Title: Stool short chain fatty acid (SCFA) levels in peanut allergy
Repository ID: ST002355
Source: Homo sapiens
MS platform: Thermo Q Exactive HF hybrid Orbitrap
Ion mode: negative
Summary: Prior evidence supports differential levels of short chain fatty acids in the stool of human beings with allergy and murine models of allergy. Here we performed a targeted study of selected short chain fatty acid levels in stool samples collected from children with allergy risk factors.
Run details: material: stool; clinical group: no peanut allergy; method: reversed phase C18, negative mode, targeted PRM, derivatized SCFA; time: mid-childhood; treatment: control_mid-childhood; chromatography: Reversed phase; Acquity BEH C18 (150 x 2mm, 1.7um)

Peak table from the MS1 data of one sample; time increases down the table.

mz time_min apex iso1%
251.115 6.75 1.9e4 -
212.983 6.75 1.8e4 -
279.085 6.75 1.8e4 -
156.031 6.75 1.8e4 -
156.975 6.75 1.7e4 -
178.025 6.75 1.6e4 -
300.902 6.75 1.5e4 -
265.911 6.76 1.9e4 -
249.074 6.76 1.7e4 -
159.981 6.76 1.6e4 -
331.116 6.76 3.0e4 -
206.076 6.76 2.7e4 -
340.117 6.76 2.6e4 -
326.137 6.76 2.4e4 -
209.104 6.76 2.3e4 -
337.117 6.76 2.3e4 -
178.081 6.76 2.3e4 -
188.067 6.76 2.2e4 -
249.063 6.76 2.1e4 -
295.095 6.76 2.1e4 -
278.126 6.76 2.0e4 -
321.122 6.76 1.9e4 -
197.058 6.76 1.9e4 -
282.085 6.76 1.9e4 -
255.110 6.76 1.8e4 -
226.110 6.76 1.8e4 -
309.111 6.76 1.8e4 -
182.093 6.76 1.6e4 -
229.058 6.76 1.5e4 -
283.106 6.77 2.8e4 -
263.079 6.77 2.1e4 -
327.133 6.77 2.1e4 -
244.120 6.77 2.1e4 -
290.126 6.77 1.9e4 -
176.960 6.77 1.7e4 -
250.085 6.77 1.7e4 -
187.039 6.78 1.9e4 -
288.937 6.78 1.9e4 -
255.822 6.78 2.1e4 -
261.851 6.79 1.9e4 -
191.930 6.79 1.2e4 -
249.063 6.80 1.8e4 -
226.995 6.80 1.8e4 -
226.927 6.80 1.6e4 -
187.941 6.80 1.7e4 -
291.085 6.81 1.6e4 -
182.921 6.81 2.1e4 -
260.090 6.82 2.0e4 -
182.093 6.82 1.8e4 -
327.121 6.82 1.7e4 -
282.085 6.82 1.6e4 -
225.078 6.82 1.6e4 -
253.121 6.82 1.5e4 -
235.074 6.82 1.5e4 -
317.137 6.82 1.5e4 -
249.074 6.82 1.7e4 -
210.063 6.82 1.7e4 -
275.906 6.82 1.6e4 -
159.981 6.83 1.5e4 -
167.836 6.84 2.6e4 -
275.880 6.84 2.2e4 -
378.919 6.84 1.9e4 -
492.181 6.85 2.7e4 -
265.911 6.85 1.8e4 -
247.924 6.85 1.5e4 -
224.058 6.86 2.5e4 -
251.115 6.86 2.3e4 -
250.084 6.86 2.3e4 -
245.104 6.86 2.3e4 -
249.110 6.86 2.1e4 -
273.074 6.86 1.7e4 -
281.090 6.86 1.7e4 -
308.100 6.86 1.6e4 -
217.109 6.86 1.5e4 -
227.094 6.87 2.4e4 -
211.047 6.87 2.3e4 -
215.034 6.87 1.9e4 -
162.893 6.87 1.9e4 -
281.116 6.87 3.1e4 -
208.063 6.87 2.4e4 -
245.068 6.87 2.3e4 -
188.067 6.87 2.2e4 -
296.090 6.87 2.1e4 -
323.138 6.87 2.0e4 -
232.120 6.87 1.9e4 -
304.116 6.87 1.9e4 -
175.051 6.87 1.7e4 -
292.095 6.87 1.7e4 -
186.044 6.87 1.7e4 -
314.100 6.87 4.6e4 -
174.030 6.87 3.3e4 -
268.084 6.87 2.5e4 -
194.076 6.87 2.4e4 -
265.106 6.87 2.4e4 -
268.105 6.87 2.3e4 -
225.078 6.87 2.3e4 -
217.092 6.87 2.1e4 -
150.030 6.87 2.1e4 -
206.093 6.87 2.0e4 -
327.133 6.87 1.9e4 -
276.074 6.87 1.9e4 -
184.036 6.87 1.7e4 -
171.957 6.87 1.6e4 -
174.050 6.87 1.5e4 -
290.101 6.88 1.8e4 -
154.927 6.88 1.6e4 -
197.058 6.88 2.9e4 -
299.090 6.88 2.8e4 -
195.067 6.88 2.6e4 -
306.121 6.88 2.2e4 -
296.100 6.88 2.1e4 -
326.101 6.88 1.9e4 -
184.051 6.88 1.8e4 -
246.886 6.89 2.2e4 -
204.934 6.89 1.5e4 -
169.833 6.90 1.8e4 -
248.887 6.90 1.8e4 -
288.937 6.90 1.6e4 -
300.902 6.90 1.4e4 -
167.836 6.90 2.0e4 -
209.079 6.90 1.8e4 -
226.995 6.90 1.6e4 -
320.886 6.91 1.8e4 -
187.941 6.91 1.5e4 -
289.937 6.91 1.8e4 -
251.995 6.91 1.6e4 -
275.906 6.91 1.4e4 -
232.944 6.91 1.3e4 -
186.043 6.92 1.7e4 -
235.074 6.92 1.5e4 -
265.890 6.92 1.3e4 -
225.055 6.93 2.0e4 -
168.989 6.93 1.5e4 -
175.027 6.93 1.5e4 -
330.132 6.93 2.8e4 -
228.052 6.93 2.4e4 -
337.117 6.93 2.4e4 -
259.084 6.93 2.2e4 -
203.869 6.93 2.1e4 -
333.132 6.93 2.0e4 -
278.126 6.93 1.7e4 -
184.036 6.93 1.6e4 -
197.058 6.93 1.6e4 -
260.115 6.94 4.2e4 -
254.105 6.94 3.2e4 -
339.132 6.94 2.6e4 -
245.068 6.94 2.4e4 -
321.122 6.94 2.4e4 -
308.127 6.94 2.3e4 -
304.105 6.94 2.3e4 -
224.058 6.94 2.3e4 -
317.100 6.94 2.2e4 -
187.081 6.94 2.2e4 -
297.122 6.94 2.2e4 -
199.083 6.94 2.1e4 -
331.116 6.94 2.1e4 -
306.111 6.94 2.0e4 -
156.077 6.94 1.9e4 -
236.115 6.94 1.7e4 -
254.116 6.94 1.7e4 -
195.060 6.94 1.7e4 -
294.121 6.94 2.3e4 -
167.836 6.94 2.0e4 -
279.085 6.94 1.6e4 -
228.963 6.94 1.5e4 -
282.129 6.95 4.5e4 -
322.117 6.95 1.7e4 -
299.101 6.95 1.7e4 -
251.090 6.95 1.7e4 -
249.074 6.95 1.5e4 -
289.937 6.96 1.5e4 -
216.937 6.96 2.1e4 -
294.870 6.96 1.7e4 -
300.902 6.96 1.6e4 -
283.132 6.97 2.0e4 -
265.890 6.97 1.4e4 -
304.116 6.98 2.2e4 -
217.109 6.98 1.8e4 -
173.065 6.98 1.6e4 -
182.896 6.99 2.0e4 -
176.960 6.99 1.9e4 -
262.912 6.99 1.7e4 -
331.116 6.99 2.9e4 -
314.137 6.99 2.9e4 -
249.089 6.99 2.8e4 -
171.031 6.99 2.7e4 -
269.090 6.99 2.6e4 -
261.099 6.99 2.5e4 -
278.116 6.99 2.5e4 -
225.078 6.99 2.5e4 -
242.079 6.99 2.5e4 -
261.074 6.99 2.3e4 -
153.049 6.99 2.2e4 -
327.133 6.99 2.1e4 -
307.106 6.99 2.1e4 -
268.105 6.99 2.0e4 -
260.090 6.99 1.8e4 -
271.131 6.99 1.7e4 -
290.090 7.00 3.2e4 -
272.090 7.00 2.9e4 -
